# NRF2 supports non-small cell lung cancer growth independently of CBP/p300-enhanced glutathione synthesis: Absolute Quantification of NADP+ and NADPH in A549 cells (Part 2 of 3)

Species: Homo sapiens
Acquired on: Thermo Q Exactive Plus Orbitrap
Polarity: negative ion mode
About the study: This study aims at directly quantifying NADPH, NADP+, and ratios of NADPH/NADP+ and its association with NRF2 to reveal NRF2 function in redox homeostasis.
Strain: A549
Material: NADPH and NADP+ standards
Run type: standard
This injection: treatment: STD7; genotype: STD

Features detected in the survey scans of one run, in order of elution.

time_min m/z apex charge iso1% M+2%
0.68 136.992 1.4e5 - - -
0.68 149.969 1.3e5 - - -
0.68 94.030 1.2e5 - - -
0.68 185.118 1.1e5 - - -
0.68 62.245 1.1e5 - - -
0.68 162.023 7.7e4 - - -
0.68 259.119 7.6e4 - - -
0.68 233.045 6.7e4 - - -
0.68 197.082 6.4e4 - - -
0.68 209.046 6.4e4 - - -
0.68 165.056 6.2e4 - - -
0.68 149.025 5.9e4 - - -
0.68 229.144 5.7e4 - - -
0.68 247.061 5.7e4 - - -
0.68 238.994 5.6e4 - - -
0.68 239.092 5.5e4 - - -
0.68 185.082 5.1e4 - - -
0.68 219.066 5.1e4 - - -
0.68 187.134 4.8e4 - - -
0.68 245.046 4.7e4 - - -
0.68 237.077 4.2e4 - - -
0.68 237.114 4.0e4 - - -
0.68 193.087 3.6e4 - - -
0.68 237.040 3.5e4 - - -
0.68 188.011 3.2e4 - - -
0.68 228.160 3.0e4 - - -
0.69 80.965 3.3e5 - - -
0.69 199.007 1.8e5 - - -
0.69 207.030 1.5e5 - - -
0.69 86.000 1.2e5 - - -
0.69 182.010 9.3e4 - - -
0.69 163.040 7.7e4 - - -
0.69 215.093 7.2e4 - - -
0.69 138.020 7.2e4 - - -
0.69 173.013 7.0e4 - - -
0.69 93.035 6.9e4 - - -
0.69 142.975 6.9e4 - - -
0.69 183.103 6.1e4 - - -
0.69 235.061 6.1e4 - - -
0.69 213.016 5.8e4 - - -
